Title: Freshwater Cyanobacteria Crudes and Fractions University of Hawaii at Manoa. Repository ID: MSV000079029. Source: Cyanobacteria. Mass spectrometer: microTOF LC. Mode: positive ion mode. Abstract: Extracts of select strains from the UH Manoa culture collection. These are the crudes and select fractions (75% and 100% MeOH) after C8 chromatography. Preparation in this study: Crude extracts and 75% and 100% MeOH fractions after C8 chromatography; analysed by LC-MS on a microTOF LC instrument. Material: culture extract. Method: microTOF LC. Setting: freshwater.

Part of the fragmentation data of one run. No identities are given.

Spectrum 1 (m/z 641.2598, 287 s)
strong (>30%): 641.2627
medium (5-30%): 368.8858 412.8337 413.2535 428.8387 446.8642 459.0742 501.8623 551.2761 637.2208

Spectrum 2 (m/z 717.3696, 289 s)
strong (>30%): 717.3718
medium (5-30%): 351.1676 555.3165 581.7856 715.3799
weak (<5%): 457.4231 509.8049 519.6100 556.3128 670.3157

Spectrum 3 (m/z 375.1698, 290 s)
strong (>30%): 319.1942 337.2049 353.2030 355.2122
medium (5-30%): 205.0099 226.0390 335.1897 338.2046 354.2026 373.2271

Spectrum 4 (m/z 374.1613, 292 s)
strong (>30%): 226.1171 286.8863 297.9934 335.1888 336.8770 353.2064 354.2058 354.8892 371.2062 372.2268

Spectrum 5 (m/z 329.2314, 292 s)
strong (>30%): 329.2295
medium (5-30%): 229.9191 245.8786 246.8743 247.8870 254.8806 272.8852 281.9091 291.2431 314.0953

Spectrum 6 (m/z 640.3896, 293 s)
strong (>30%): 364.2830 394.2910 412.3119 430.3169
medium (5-30%): 273.0642 308.0468 410.8393 411.2238 431.3166 446.8499

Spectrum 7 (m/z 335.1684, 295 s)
strong (>30%): 258.9050 276.9076 281.0643 281.8958 287.1054 294.9219 312.9304 331.2235
medium (5-30%): 260.9039 291.8853

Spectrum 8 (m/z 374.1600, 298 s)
strong (>30%): 335.1898 353.2001 371.2104
medium (5-30%): 152.9984 205.1103 226.1250 254.9288 336.1871 351.2215 357.1942

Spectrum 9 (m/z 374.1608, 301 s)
strong (>30%): 229.9241 288.9924 353.2011 371.2107
medium (5-30%): 233.9673 247.9340 280.9788 307.9879 319.0324 330.3901

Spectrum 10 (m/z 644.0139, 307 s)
strong (>30%): 644.0120
medium (5-30%): 270.0390 309.2416 387.1906 396.4394 465.3306 558.1221 586.9788 613.9064 624.5502

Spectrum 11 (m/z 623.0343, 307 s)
strong (>30%): 540.0062 558.0172 623.0314
medium (5-30%): 331.9532 351.9632 393.9673 413.9769 455.9864 475.9947 477.9944

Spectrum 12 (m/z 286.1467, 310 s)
strong (>30%): 198.9046 205.1223 214.1239 215.0622 226.9230 237.8934 240.1206 252.9101 269.9195 270.9301

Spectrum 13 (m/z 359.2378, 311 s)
strong (>30%): 292.9862 359.2422
medium (5-30%): 205.1103 265.8340 290.7972 290.9021 315.1242 325.1723 329.8907 337.1900

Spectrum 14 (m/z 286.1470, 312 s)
strong (>30%): 205.1220 206.8760 214.1215 228.9053 244.9252 251.9075 261.9406 269.9238 283.1199 286.1441

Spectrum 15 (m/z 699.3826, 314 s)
strong (>30%): 699.3928
medium (5-30%): 213.0271 429.1777 431.1194 486.2205 511.2914 537.3303 654.7285 675.2761 697.3755

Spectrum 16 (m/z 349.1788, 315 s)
strong (>30%): 213.0495 267.1452 306.9066 307.1552 325.1685 343.1786
medium (5-30%): 231.0556 252.0087 290.9059 314.8414

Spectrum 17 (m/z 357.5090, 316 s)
strong (>30%): 209.0526 227.0638 245.0712 263.0823 307.1635 343.1861
medium (5-30%): 169.9619 308.8976 311.2211 337.6818

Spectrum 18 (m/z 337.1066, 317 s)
strong (>30%): 258.8981 294.9136 337.1099
medium (5-30%): 177.9566 180.9109 234.1916 261.8684 276.9076 295.9287 312.9286

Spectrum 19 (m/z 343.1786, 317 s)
strong (>30%): 325.1684
medium (5-30%): 198.8686 211.0778 250.1355 252.8696 260.8893 269.7562 288.8872 289.1513 307.1661

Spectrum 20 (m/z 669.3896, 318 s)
strong (>30%): 669.3842
medium (5-30%): 243.1184 323.3701 472.6954 473.0895 492.7420 498.1562 499.5230 508.3522 622.0363

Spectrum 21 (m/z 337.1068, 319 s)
strong (>30%): 337.1074
medium (5-30%): 152.0538 257.8636 265.0655 269.8609 294.9229 296.9166 307.1524 312.9369 313.9372

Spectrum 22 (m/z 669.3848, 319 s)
strong (>30%): 669.3846
medium (5-30%): 335.6934 373.1506 401.1800 402.1715 509.2827 622.0289 667.3726
weak (<5%): 469.5269 539.3286

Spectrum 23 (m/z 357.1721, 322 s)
strong (>30%): 227.0688 245.0737 248.0777 262.9185 271.1423 272.1275 289.1452 307.1634 325.1681 343.1777

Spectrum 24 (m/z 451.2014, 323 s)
strong (>30%): 246.0838 294.0784 301.1493 351.1282 402.6830 405.1605 417.0461 423.1741
medium (5-30%): 223.0732 309.0881

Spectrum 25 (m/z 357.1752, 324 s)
strong (>30%): 217.0446 245.0699 272.1328 307.1596 325.1688 326.1744 343.1849
medium (5-30%): 199.0300 227.0611 344.1817

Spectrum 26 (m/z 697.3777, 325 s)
strong (>30%): 697.3804
medium (5-30%): 291.1888 401.1431 429.1768 509.2724 532.2258 681.3754
weak (<5%): 430.1783 528.2626 535.3158

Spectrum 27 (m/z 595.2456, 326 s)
strong (>30%): 282.9823 295.1944 592.8777 595.2434
medium (5-30%): 309.0769 324.9769 438.0262 509.7617 545.5139 593.3641

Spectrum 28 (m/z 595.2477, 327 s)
strong (>30%): 282.9764 331.2139 592.8682 595.2489
medium (5-30%): 300.0662 300.9901 303.0164 365.1060 430.8269 549.2574

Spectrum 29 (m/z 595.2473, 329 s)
strong (>30%): 595.2520
medium (5-30%): 240.9740 246.9634 264.9734 282.9842 283.9965 295.1976 300.9926 302.9995 331.2152

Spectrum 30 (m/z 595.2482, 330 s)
strong (>30%): 595.2473
medium (5-30%): 224.9779 246.9584 264.9701 282.9815 295.1937 300.9897 331.2190 332.2256 369.2270

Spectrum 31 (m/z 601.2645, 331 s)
strong (>30%): 601.2625
weak (<5%): 198.9675 264.9721 270.9846 313.1245 345.0273 371.2119 466.5344 512.7081 595.2523

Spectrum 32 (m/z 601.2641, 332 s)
strong (>30%): 601.2606
medium (5-30%): 270.9914 599.3764
weak (<5%): 299.1544 313.2824 345.0216 396.6552 498.9391 513.7418 514.2332

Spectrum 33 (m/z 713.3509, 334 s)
strong (>30%): 300.9944 417.1042 435.1053 711.3696 713.3569
medium (5-30%): 348.2590 361.0797 468.3674 475.3185 539.7080

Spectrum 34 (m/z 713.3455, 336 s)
strong (>30%): 281.0924 313.2764 417.1067 711.3745 713.3450
medium (5-30%): 423.3706 453.1707 474.1517 485.3908 595.2613

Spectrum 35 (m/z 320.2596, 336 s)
strong (>30%): 254.8795 290.9002 320.2566
medium (5-30%): 172.9583 176.8953 183.0692 201.9095 230.9351 284.8386 291.1561

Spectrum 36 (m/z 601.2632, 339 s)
strong (>30%): 601.2659
medium (5-30%): 270.9926 323.1175 349.3543 373.1588 433.7294 438.6821 458.4189 595.2394 599.3923

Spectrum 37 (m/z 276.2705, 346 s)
strong (>30%): 276.2697
medium (5-30%): 153.0694 171.9287 180.8251 186.1089 199.9307 223.1269 234.9568 255.0231 267.9063

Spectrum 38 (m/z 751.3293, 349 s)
strong (>30%): 577.2453 748.5056 751.3387
medium (5-30%): 213.0495 249.0686 300.9937 313.2726 495.0900 595.2514 749.5061

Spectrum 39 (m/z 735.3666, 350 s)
strong (>30%): 509.3458 510.3555
medium (5-30%): 197.0838 235.0508 282.9912 313.2769 478.1857 497.1369 577.2407 735.3725

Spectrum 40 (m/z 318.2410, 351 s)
strong (>30%): 318.2419
medium (5-30%): 232.9641 240.1404 251.1392 260.9271 262.9216 286.8216 292.9099 298.3240 308.9088

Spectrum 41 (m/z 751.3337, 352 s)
strong (>30%): 577.2376 751.3292
medium (5-30%): 213.0487 231.0553 264.9669 282.9843 300.9834 596.2420 748.4931 749.5039

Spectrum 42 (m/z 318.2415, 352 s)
strong (>30%): 318.2404
medium (5-30%): 167.0329 180.9537 205.9419 206.8668 222.8930 265.1278 287.1239 290.8842 300.2075

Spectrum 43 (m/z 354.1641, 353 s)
strong (>30%): 273.1357 282.1425 291.1452 295.1957 313.2076 331.2161 354.1635
medium (5-30%): 271.0140 307.0337 332.2231

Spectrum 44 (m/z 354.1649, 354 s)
strong (>30%): 271.0132 273.1324 282.1421 291.1513 295.1999 307.0331 313.2069 331.2156
medium (5-30%): 201.0117 289.0316

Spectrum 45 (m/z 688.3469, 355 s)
strong (>30%): 529.2996
medium (5-30%): 361.0809 377.0229 395.2853 428.2639 428.8445 441.2728 491.5200 530.3051 577.2294

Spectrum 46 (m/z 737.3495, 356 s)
strong (>30%): 509.3440 510.3423 737.3510
medium (5-30%): 264.9695 282.9810 313.2787 577.2282 578.2443 595.2545 596.2490

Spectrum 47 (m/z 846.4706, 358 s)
strong (>30%): 533.3766 846.4721
medium (5-30%): 315.0337 534.3925 595.2549 620.4583 759.4003 760.4008 779.3397 786.2935

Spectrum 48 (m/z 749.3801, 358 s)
strong (>30%): 523.3621
medium (5-30%): 285.1201 313.2753 524.3626 525.3561 537.4340 538.4319 577.2355 737.3278 749.3705

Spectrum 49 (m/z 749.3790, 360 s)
strong (>30%): 523.3600
medium (5-30%): 267.1140 313.2798 505.3413 511.1510 521.3464 524.3658 525.3578 537.4304 749.3865

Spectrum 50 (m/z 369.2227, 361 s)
strong (>30%): 369.2256
medium (5-30%): 229.9191 230.0835 233.9380 256.8485 266.1065 271.8122 272.2012 298.9850 313.9372

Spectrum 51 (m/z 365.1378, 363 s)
strong (>30%): 365.1371
medium (5-30%): 225.8584 256.1135 265.1486 276.8483 302.8730 310.2997 320.8989 328.0755 360.1113

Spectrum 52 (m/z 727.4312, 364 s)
strong (>30%): 313.2776 483.3655 727.4344
medium (5-30%): 227.1265 245.1426 386.2607 484.3622 531.4932 681.3861 687.2056

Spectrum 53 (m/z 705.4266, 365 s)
strong (>30%): 365.1349 366.1374 705.4268
medium (5-30%): 291.1561 479.3318 529.3033 633.2947 662.3844 687.3058 703.4091

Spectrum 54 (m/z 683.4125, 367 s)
strong (>30%): 254.1789 367.0394 436.2422 448.2019 474.2906 500.3011 572.2461 680.1052 680.4553 681.4278

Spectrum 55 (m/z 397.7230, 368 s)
strong (>30%): 296.2091 301.7115 309.7064 310.2063 318.7173 319.2052
medium (5-30%): 267.1303 300.6959 301.1646 303.7211

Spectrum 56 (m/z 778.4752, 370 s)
strong (>30%): 602.4315 735.3466 762.4941 775.4908 776.3472 776.4876 778.4750
medium (5-30%): 264.9786 586.4475 603.4390

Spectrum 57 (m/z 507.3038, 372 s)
strong (>30%): 507.3046
medium (5-30%): 504.2939 504.8026 505.3149
weak (<5%): 287.1637 352.8779 372.2147 397.1505 421.3008 444.2309

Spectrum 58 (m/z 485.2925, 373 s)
strong (>30%): 485.2912
medium (5-30%): 401.2632 482.2853 482.7861
weak (<5%): 225.1022 323.7091 352.2364 395.2190 402.2084 419.2185

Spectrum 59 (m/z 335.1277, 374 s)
strong (>30%): 335.1272
medium (5-30%): 235.0508 243.8689 246.8744 254.8743 258.8958 260.9203 268.0837 269.9133 273.0642

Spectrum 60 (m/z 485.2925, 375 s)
strong (>30%): 485.2916
medium (5-30%): 224.1637 314.7111 323.2097 401.2610 415.2126 417.2284 424.2389 482.2791 482.7917
